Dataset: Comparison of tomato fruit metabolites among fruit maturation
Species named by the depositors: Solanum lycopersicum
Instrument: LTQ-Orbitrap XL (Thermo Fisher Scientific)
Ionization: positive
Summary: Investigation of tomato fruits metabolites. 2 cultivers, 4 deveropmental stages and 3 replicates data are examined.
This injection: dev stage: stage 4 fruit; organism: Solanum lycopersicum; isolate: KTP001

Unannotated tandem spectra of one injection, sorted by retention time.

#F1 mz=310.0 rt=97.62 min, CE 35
176.9/2%
201.8/5%
204.0/9%
208.1/3%
209.1/2%
211.1/2%
243.9/16%
245.3/4%
246.0/33%
247.0/4%
267.9/37%
281.9/100%
292.2/3%
309.9/81%

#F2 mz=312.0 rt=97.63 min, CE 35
203.9/9%
205.9/6%
210.9/5%
245.9/39%
247.1/4%
247.9/17%
249.0/3%
254.1/3%
269.8/49%
271.1/4%
283.9/100%
294.1/7%
295.0/6%
311.9/76%

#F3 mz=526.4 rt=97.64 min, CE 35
177.1/1%
327.1/100%
414.3/2%
508.5/11%
509.1/50%

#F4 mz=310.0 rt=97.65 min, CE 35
202.0/5%
203.9/11%
208.0/3%
209.0/4%
211.0/2%
239.9/2%
244.0/20%
244.9/2%
245.9/38%
247.1/6%
267.8/50%
281.9/100%
292.0/2%
309.9/95%

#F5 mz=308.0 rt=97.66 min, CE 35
105.9/1%
174.9/3%
202.0/17%
208.0/5%
208.9/4%
222.9/2%
244.0/60%
245.0/9%
265.9/43%
267.0/1%
280.0/100%
281.0/1%
290.0/5%
308.0/91%

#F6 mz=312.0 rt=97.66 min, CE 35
203.9/11%
205.7/3%
210.0/3%
211.0/3%
246.0/38%
247.1/6%
248.0/16%
249.1/5%
269.8/41%
270.9/3%
283.9/100%
284.9/3%
294.0/7%
312.0/71%

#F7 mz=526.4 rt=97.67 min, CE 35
177.0/1%
220.9/1%
309.1/1%
327.1/100%
414.2/1%
508.9/54%

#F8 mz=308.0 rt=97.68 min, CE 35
174.8/3%
180.0/1%
201.9/15%
207.9/3%
208.9/4%
223.0/2%
238.0/2%
243.9/54%
245.0/7%
265.8/43%
267.0/2%
279.9/100%
290.1/7%
307.9/87%

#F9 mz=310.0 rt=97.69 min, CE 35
201.9/5%
204.0/12%
208.1/3%
209.0/3%
210.1/1%
239.9/1%
244.0/20%
245.8/43%
246.9/4%
267.8/50%
268.9/2%
281.9/100%
292.1/2%
309.9/100%

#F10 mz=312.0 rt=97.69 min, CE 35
156.0/2%
203.8/10%
205.8/6%
210.0/3%
211.0/2%
245.9/32%
247.1/6%
247.9/22%
269.9/40%
283.9/100%
284.9/2%
294.1/5%
295.0/4%
311.9/73%

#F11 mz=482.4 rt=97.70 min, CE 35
283.1/80%
440.9/1%
441.9/2%
465.0/100%

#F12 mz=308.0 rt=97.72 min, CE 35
175.0/3%
180.1/2%
201.9/16%
208.0/4%
209.0/7%
237.9/1%
243.9/53%
245.0/8%
265.8/42%
272.0/1%
279.9/100%
280.9/1%
290.0/4%
307.9/91%

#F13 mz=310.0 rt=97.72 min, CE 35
176.9/2%
202.0/5%
203.9/11%
208.0/3%
209.1/3%
211.0/2%
243.9/19%
245.2/4%
246.0/36%
247.0/5%
267.8/46%
281.9/100%
292.1/2%
309.9/85%

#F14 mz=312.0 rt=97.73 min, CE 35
155.9/3%
203.8/11%
205.9/3%
210.1/4%
211.0/4%
245.9/31%
247.0/7%
248.0/18%
269.9/40%
271.0/4%
284.0/100%
294.1/5%
295.2/5%
311.9/67%

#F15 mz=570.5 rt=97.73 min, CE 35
177.0/1%
221.0/1%
264.9/1%
283.1/1%
327.1/1%
353.0/2%
371.1/100%
541.5/5%
552.4/3%
553.0/27%

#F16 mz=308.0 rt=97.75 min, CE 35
164.0/1%
175.0/3%
180.0/1%
202.0/16%
208.0/4%
209.0/4%
222.8/1%
237.9/2%
243.9/58%
245.1/9%
265.9/46%
279.9/100%
290.0/7%
308.0/93%

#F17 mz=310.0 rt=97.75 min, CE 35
201.9/5%
203.8/11%
207.9/3%
209.1/3%
210.1/2%
211.0/2%
243.9/22%
245.1/4%
246.0/40%
247.0/5%
267.9/46%
281.9/100%
292.1/2%
309.9/90%

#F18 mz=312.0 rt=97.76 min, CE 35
203.9/13%
206.0/6%
210.1/3%
210.9/3%
246.0/42%
246.9/7%
247.9/23%
249.1/3%
269.8/42%
271.0/3%
283.9/100%
285.0/4%
294.1/7%
311.9/83%

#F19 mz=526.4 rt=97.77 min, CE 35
309.3/1%
327.1/100%
414.1/1%
509.0/54%

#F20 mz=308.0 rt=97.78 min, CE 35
174.9/3%
180.0/2%
201.9/15%
208.0/5%
209.0/4%
238.0/1%
244.0/54%
245.1/7%
265.8/45%
272.3/1%
279.9/100%
280.9/2%
290.0/6%
308.0/83%

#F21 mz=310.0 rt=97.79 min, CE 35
176.9/2%
202.0/6%
203.9/12%
208.0/3%
209.0/4%
239.9/2%
243.9/21%
245.2/6%
246.0/36%
247.1/4%
267.8/43%
281.9/100%
292.3/2%
309.9/98%

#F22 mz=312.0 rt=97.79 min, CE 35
156.0/3%
203.8/11%
205.9/6%
211.1/3%
245.9/36%
247.2/6%
247.9/20%
254.1/3%
269.9/45%
270.9/4%
283.8/100%
294.0/7%
295.1/5%
311.9/78%

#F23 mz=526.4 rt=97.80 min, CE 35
176.8/1%
308.8/1%
327.1/100%
414.2/2%
509.0/51%

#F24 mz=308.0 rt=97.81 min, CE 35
174.9/3%
201.9/17%
207.9/3%
209.0/4%
222.9/1%
237.9/1%
243.9/57%
245.0/8%
265.9/44%
267.0/1%
279.9/100%
289.6/1%
290.2/5%
307.9/96%

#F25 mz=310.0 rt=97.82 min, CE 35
202.0/5%
203.8/12%
208.0/3%
209.0/3%
239.9/1%
244.0/18%
244.9/2%
246.0/37%
247.0/6%
267.9/45%
268.9/2%
281.9/100%
292.1/2%
309.9/86%

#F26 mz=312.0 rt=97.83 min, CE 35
176.9/4%
203.9/11%
206.0/3%
211.1/5%
242.0/4%
246.0/33%
247.0/4%
247.9/25%
269.8/36%
271.0/3%
283.9/100%
294.1/11%
295.0/5%
312.0/88%

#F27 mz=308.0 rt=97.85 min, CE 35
174.9/3%
179.9/2%
201.9/14%
207.9/3%
209.0/4%
222.8/1%
237.9/1%
243.9/54%
245.0/6%
265.8/42%
279.9/100%
281.0/2%
290.0/6%
308.0/76%

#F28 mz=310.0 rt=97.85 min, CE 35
176.8/2%
201.9/5%
203.9/10%
208.0/3%
209.1/3%
224.9/2%
243.9/17%
245.4/9%
246.0/31%
247.1/4%
267.9/42%
281.9/100%
292.2/3%
309.9/89%

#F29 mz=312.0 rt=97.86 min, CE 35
156.1/2%
203.9/8%
206.0/3%
208.6/5%
245.9/33%
247.0/4%
247.9/21%
249.1/3%
266.0/3%
269.8/38%
283.9/100%
294.1/9%
295.0/5%
311.9/68%

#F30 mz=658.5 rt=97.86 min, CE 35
221.0/2%
265.1/2%
309.0/2%
353.0/1%
371.1/3%
397.1/1%
415.1/3%
441.1/1%
459.1/100%
640.5/5%
641.1/15%

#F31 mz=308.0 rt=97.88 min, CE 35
175.0/2%
180.0/1%
201.9/14%
208.0/6%
209.0/5%
222.9/2%
237.9/1%
243.9/53%
244.9/9%
265.8/42%
279.9/100%
281.0/2%
290.1/8%
307.9/98%

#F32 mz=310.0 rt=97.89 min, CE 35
201.9/6%
203.9/9%
207.9/2%
208.9/4%
239.8/2%
244.0/19%
244.9/2%
245.9/37%
247.1/4%
267.9/42%
269.0/4%
281.9/100%
292.2/5%
309.9/88%

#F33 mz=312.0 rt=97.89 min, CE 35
203.8/10%
205.9/5%
210.9/4%
245.9/32%
246.9/9%
248.0/18%
248.9/3%
254.0/3%
269.8/38%
271.0/4%
283.9/100%
294.0/10%
295.0/6%
311.9/91%

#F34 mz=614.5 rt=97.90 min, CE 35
177.1/2%
221.1/2%
265.0/2%
309.0/3%
327.0/2%
371.2/3%
397.0/1%
415.1/100%
448.0/5%
449.1/12%
450.2/2%
596.2/1%
597.1/22%

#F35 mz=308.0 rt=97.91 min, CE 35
163.9/3%
174.8/3%
201.9/20%
208.0/5%
209.1/6%
223.0/2%
244.0/59%
245.0/8%
248.1/2%
265.9/40%
279.9/100%
281.1/2%
290.1/24%
307.9/92%

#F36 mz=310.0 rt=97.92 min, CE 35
201.9/5%
203.9/11%
208.0/3%
209.0/5%
243.9/23%
245.0/4%
246.0/38%
247.0/3%
267.9/47%
269.0/3%
281.9/100%
291.4/3%
292.1/11%
309.9/99%

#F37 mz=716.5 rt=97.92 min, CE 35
503.2/12%
575.4/100%
699.1/1%

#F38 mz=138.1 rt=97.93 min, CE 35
137.9/100%

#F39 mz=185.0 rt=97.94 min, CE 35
140.9/100%
143.9/82%
184.8/2%

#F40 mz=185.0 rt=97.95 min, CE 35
140.9/1%
142.8/100%
145.8/82%
163.9/1%

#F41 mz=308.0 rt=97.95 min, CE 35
164.0/2%
174.9/4%
179.9/2%
201.9/19%
208.0/3%
209.0/7%
243.9/50%
245.0/8%
265.8/47%
266.8/13%
279.9/100%
280.9/4%
290.1/14%
307.9/93%

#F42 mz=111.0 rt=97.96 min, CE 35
90.3/100%
99.3/15%
110.8/40%

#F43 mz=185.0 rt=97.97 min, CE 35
140.9/100%
143.8/83%
161.8/1%
184.9/2%

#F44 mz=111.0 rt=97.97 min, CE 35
90.3/100%
99.2/12%
110.8/30%

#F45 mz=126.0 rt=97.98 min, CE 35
84.8/100%
105.3/5%
107.9/3%
125.8/73%

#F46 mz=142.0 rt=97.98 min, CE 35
97.8/23%
100.8/1%
113.9/1%
121.4/1%
141.8/100%

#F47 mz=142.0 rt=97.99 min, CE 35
97.8/20%
113.9/1%
124.0/1%
141.8/100%

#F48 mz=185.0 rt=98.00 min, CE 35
140.9/100%
143.7/85%
161.8/1%
167.0/1%
184.9/3%

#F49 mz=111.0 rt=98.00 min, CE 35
90.2/100%
99.2/16%
110.7/35%

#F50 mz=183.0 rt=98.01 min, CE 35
138.9/1%
141.9/100%
182.8/1%

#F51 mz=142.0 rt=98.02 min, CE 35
97.8/26%
113.8/2%
124.0/1%
141.8/100%

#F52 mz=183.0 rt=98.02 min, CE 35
123.0/1%
139.0/2%
141.8/100%
182.9/2%

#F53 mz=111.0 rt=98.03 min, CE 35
90.2/100%
99.1/16%
110.7/35%

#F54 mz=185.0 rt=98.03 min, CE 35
140.9/100%
143.8/89%
164.3/1%
166.9/3%
184.8/5%

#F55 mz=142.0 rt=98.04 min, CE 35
97.8/22%
113.9/1%
124.0/1%
141.8/100%

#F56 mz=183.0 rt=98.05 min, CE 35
122.9/1%
138.8/2%
141.8/100%
182.9/2%

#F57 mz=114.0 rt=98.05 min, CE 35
85.0/1%
85.9/1%
93.3/46%
102.2/6%
113.8/100%

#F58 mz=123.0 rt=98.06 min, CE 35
94.8/5%
113.8/12%
122.8/100%

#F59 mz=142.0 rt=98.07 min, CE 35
97.8/27%
100.9/1%
113.9/1%
121.4/1%
123.9/1%
141.8/100%

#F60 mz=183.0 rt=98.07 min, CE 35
138.9/1%
141.9/100%
182.8/1%

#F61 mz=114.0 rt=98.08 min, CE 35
85.9/1%
93.2/45%
96.1/1%
102.2/5%
104.5/1%
113.7/100%

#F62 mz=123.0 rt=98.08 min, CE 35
81.0/1%
81.9/1%
94.9/5%
111.1/1%
113.8/13%
122.8/100%

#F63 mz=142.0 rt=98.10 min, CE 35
97.8/24%
113.8/1%
123.9/1%
133.0/1%
141.8/100%

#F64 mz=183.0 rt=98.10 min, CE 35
123.0/1%
138.9/1%
141.8/100%
182.9/2%

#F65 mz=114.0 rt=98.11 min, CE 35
71.9/1%
85.9/1%
93.3/36%
96.0/1%
102.3/4%
113.8/100%

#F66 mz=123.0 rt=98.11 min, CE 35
94.9/6%
113.8/15%
122.8/100%

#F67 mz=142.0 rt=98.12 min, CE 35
97.9/30%
113.8/2%
121.5/1%
124.0/1%
141.8/100%

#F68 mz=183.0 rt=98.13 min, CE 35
123.0/1%
138.9/1%
141.8/100%
159.7/1%
182.8/2%

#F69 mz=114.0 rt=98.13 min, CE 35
85.9/2%
93.3/34%
95.9/1%
102.3/5%
113.7/100%

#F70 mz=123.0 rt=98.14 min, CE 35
94.9/5%
113.8/12%
122.8/100%

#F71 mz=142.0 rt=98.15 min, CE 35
97.9/19%
113.8/1%
141.9/100%

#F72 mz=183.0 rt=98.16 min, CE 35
123.1/1%
138.9/1%
141.8/100%
182.8/2%

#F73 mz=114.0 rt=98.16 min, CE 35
85.9/1%
93.4/28%
95.9/1%
102.3/5%
113.7/100%

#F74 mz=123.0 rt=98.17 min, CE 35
81.9/1%
94.9/6%
95.9/1%
101.9/1%
113.8/13%
122.8/100%

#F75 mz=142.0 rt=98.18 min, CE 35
97.8/28%
113.8/2%
123.9/1%
141.8/100%

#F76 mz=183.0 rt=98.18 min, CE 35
138.9/1%
141.8/100%
182.9/1%

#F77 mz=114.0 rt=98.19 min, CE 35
72.0/1%
85.8/2%
93.3/29%
96.1/1%
97.0/1%
99.0/1%
102.3/4%
113.7/100%

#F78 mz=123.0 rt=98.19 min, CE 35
81.9/1%
94.9/6%
111.0/1%
113.8/11%
122.8/100%

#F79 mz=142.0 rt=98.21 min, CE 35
97.9/21%
113.8/2%
124.0/1%
141.9/100%

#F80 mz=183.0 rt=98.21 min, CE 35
123.1/2%
138.8/1%
141.8/100%
182.8/2%

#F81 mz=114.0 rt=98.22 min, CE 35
72.0/1%
85.1/1%
85.9/2%
93.3/27%
102.3/5%
105.1/1%
113.8/100%

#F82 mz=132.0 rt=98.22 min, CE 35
85.9/7%
88.0/1%
110.8/3%
111.5/1%
113.9/2%
131.8/100%

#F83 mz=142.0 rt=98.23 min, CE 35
97.8/28%
113.9/2%
121.4/1%
123.9/1%
141.8/100%

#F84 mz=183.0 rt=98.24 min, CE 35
123.0/1%
139.0/1%
141.8/100%
182.9/1%

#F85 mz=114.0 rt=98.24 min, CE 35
71.9/1%
85.9/1%
93.3/28%
96.0/1%
96.9/1%
98.9/1%
102.2/5%
105.0/1%
113.7/100%

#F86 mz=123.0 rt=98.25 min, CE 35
80.9/1%
81.9/1%
94.9/7%
113.8/12%
122.8/100%

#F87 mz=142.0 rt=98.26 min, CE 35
97.9/20%
113.8/1%
121.4/1%
124.0/1%
141.8/100%

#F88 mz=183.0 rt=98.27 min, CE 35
123.0/2%
138.8/1%
141.7/100%
159.8/1%
182.9/2%

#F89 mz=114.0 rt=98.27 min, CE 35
85.9/2%
93.2/26%
102.2/4%
104.5/1%
113.7/100%

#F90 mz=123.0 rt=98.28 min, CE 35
80.8/1%
94.9/9%
113.8/11%
122.8/100%

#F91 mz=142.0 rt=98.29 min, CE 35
97.9/29%
113.8/2%
121.5/1%
123.9/1%
133.1/1%
141.8/100%
